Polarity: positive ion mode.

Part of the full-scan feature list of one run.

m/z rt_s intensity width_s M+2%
741.214 291 4.6e3 4 11
493.140 292 1.2e3 3 7
331.086 292 9.4e2 3 -
332.094 292 2.2e2 3 -
177.063 292 8.8e1 4 -
1571.454 292 6.8e1 3 -
771.203 292 1.1e4 2 -
772.227 292 4.1e3 4 6
1263.358 292 8.3e1 3 26
1542.455 292 6.3e1 4 -
775.222 293 8.2e1 5 -
825.149 293 8.1e1 4 -
655.197 294 6.5e2 3 10
385.136 294 1.5e2 5 -
347.088 294 1.4e2 3 -
509.142 295 9.8e1 3 -
207.073 296 1.0e2 4 -
516.166 297 8.1e1 3 -
567.184 297 7.5e1 3 -
182.195 299 9.4e1 6 -
355.124 299 6.1e1 4 -
182.198 299 7.3e1 4 -
671.200 300 1.2e2 5 -
595.183 301 9.5e1 4 -
639.198 302 1.9e3 4 9
569.319 302 1.0e2 4 -
609.193 303 1.5e2 4 -
655.197 303 1.2e2 3 -
141.965 304 8.6e1 50 -
347.086 305 9.5e1 3 -
577.164 305 7.7e2 4 10
447.194 306 7.1e1 3 -
307.109 306 6.0e1 4 -
625.184 306 5.3e2 4 -
741.212 307 5.9e2 4 -
552.260 307 6.1e1 3 -
569.196 308 1.3e2 4 -
787.218 308 8.2e1 6 -
801.238 310 2.3e2 4 -
771.224 310 7.0e2 4 11
639.200 310 8.6e1 4 -
799.182 311 9.2e1 4 -
503.197 312 9.0e1 3 -
209.161 313 7.5e1 3 -
353.094 314 6.4e2 3 4
859.201 315 1.4e3 3 12
891.192 315 7.0e1 3 -
588.095 317 6.4e1 4 -
494.139 317 1.7e3 4 -
331.089 317 1.1e2 7 -
1038.183 317 9.1e1 4 -
493.122 318 4.5e3 2 -
985.271 318 2.3e3 3 15
495.151 318 4.3e2 5 -
492.136 318 1.4e2 4 -
522.258 318 9.2e1 5 -
829.192 319 1.9e2 6 14
955.265 319 8.6e1 3 -
463.132 319 4.2e2 4 8
214.186 319 2.1e2 4 -
845.213 321 9.5e1 5 -
659.211 328 1.4e2 4 -
744.224 329 1.2e2 3 -
831.240 330 6.9e2 4 -
745.216 330 1.5e2 2 -
493.141 331 8.6e2 4 -
719.228 331 7.6e2 4 -
515.163 331 2.4e2 4 -
331.091 331 8.7e1 4 -
746.207 331 6.7e1 3 -
689.217 332 9.7e2 4 10
754.258 332 1.2e2 3 -
141.962 332 7.3e1 4 -
801.237 334 1.1e2 5 -
158.967 337 6.5e1 12 -
659.205 337 1.9e2 4 -
599.319 338 1.0e2 3 -
801.237 340 4.4e2 5 18
801.230 340 3.6e2 6 -
567.183 341 1.4e2 3 -
689.217 342 1.0e3 4 11
158.967 342 6.9e1 6 -
771.222 344 1.0e2 5 -
411.046 346 4.9e2 4 -
331.088 346 8.4e1 4 -
213.156 346 7.8e1 4 -
579.145 348 2.5e2 4 10
557.174 349 2.7e2 3 -
1123.060 350 8.2e1 4 -
700.195 362 1.0e2 5 -
700.207 362 8.4e1 4 -
659.209 364 1.0e2 4 -
689.218 367 2.3e2 6 12
158.966 367 6.4e1 27 -
557.176 372 8.9e1 5 -
689.221 376 1.0e2 5 -
179.148 378 8.6e1 4 -
430.140 378 9.4e1 4 -
481.324 378 6.7e1 3 -
761.238 383 1.4e3 5 12
557.173 383 6.4e2 5 9
796.277 383 3.2e2 5 19
801.230 383 1.3e2 3 -
547.299 383 8.3e1 5 -
873.191 383 8.2e1 4 -
729.217 387 8.1e1 4 -
113.969 393 6.6e1 100 -
549.315 396 6.8e1 4 -
141.964 407 1.0e2 88 -
599.319 418 1.0e2 4 -
497.148 419 6.2e1 4 -
331.086 423 8.8e2 7 4
527.162 424 3.1e2 7 -
351.223 427 3.1e2 5 -
266.068 427 7.4e1 5 -
385.164 427 7.0e1 7 -
275.205 428 7.0e2 5 -
293.217 428 5.1e2 5 -
710.379 428 4.7e2 4 25
195.144 428 2.1e2 6 -
276.213 428 1.9e2 5 -
364.143 428 1.7e2 8 -
713.386 428 1.7e2 4 34
352.235 428 8.4e1 4 -
149.136 429 6.6e1 6 -
497.152 430 6.1e1 3 -
527.162 435 2.0e2 6 9
141.964 436 1.0e2 31 -
158.970 442 6.8e1 4 -
165.131 449 8.8e1 5 -
165.134 449 8.0e1 5 -
295.235 453 4.3e2 5 -
714.408 453 4.3e2 3 22
353.239 453 2.8e2 5 -
195.143 453 2.8e2 6 -
717.421 453 1.6e2 4 -
149.137 453 1.0e2 6 -
277.223 453 2.7e2 5 -
366.158 453 8.7e1 7 -
385.172 453 8.2e1 5 -
266.068 453 7.1e1 6 -
387.178 453 6.3e1 2 -
141.962 456 7.0e1 4 -
179.145 459 5.4e2 8 -
482.241 459 3.8e2 5 -
598.326 459 2.4e2 6 -
483.246 459 2.2e2 3 39
197.159 459 1.8e2 8 -
599.329 459 1.6e2 5 43
279.102 459 1.1e2 9 -
601.336 459 8.0e1 5 -
161.135 459 3.8e2 7 -
180.152 459 1.0e2 6 -
269.093 460 1.1e2 10 -
238.072 460 1.0e2 10 -
271.096 461 7.9e1 9 -
549.312 473 3.8e2 8 -
567.323 473 2.0e2 6 -
301.260 473 1.0e2 11 -
531.300 473 7.4e1 5 -
638.248 474 1.1e2 8 26
158.965 484 6.0e1 4 -
141.965 492 1.1e2 41 -
158.966 493 7.5e1 29 -
141.964 511 1.0e2 62 -
158.968 512 6.9e1 8 -
113.969 518 6.3e1 109 -
158.967 529 7.8e1 43 -
105.075 540 7.8e1 6 -
387.186 540 5.5e2 14 5
418.231 540 1.1e2 16 -
409.171 541 9.1e1 8 -
474.257 541 6.1e1 3 -
432.245 541 1.6e2 18 -
466.235 541 6.6e1 13 -
466.228 542 6.5e1 7 -
105.073 542 6.8e1 12 -
387.189 556 3.1e2 5 -
418.231 556 1.0e2 6 -
141.965 563 9.3e1 38 -
141.963 567 9.1e1 5 -
158.968 578 6.5e1 4 -
141.964 604 8.7e1 15 -
699.361 610 8.3e1 7 -
730.297 612 7.0e1 10 -
659.378 613 6.3e1 8 -
141.967 616 7.5e1 5 -
519.337 620 1.7e2 8 -
520.292 620 1.1e2 16 -
695.411 626 7.5e1 10 -
335.266 626 9.5e1 10 -
659.372 627 6.3e1 17 -
694.411 627 1.8e2 13 -
354.282 627 9.1e1 13 -
700.371 628 6.3e1 10 -
367.156 628 6.3e1 13 -
497.321 628 7.3e1 9 -
353.276 629 3.6e2 12 -
261.230 629 7.0e1 12 -
730.294 630 1.3e2 14 -
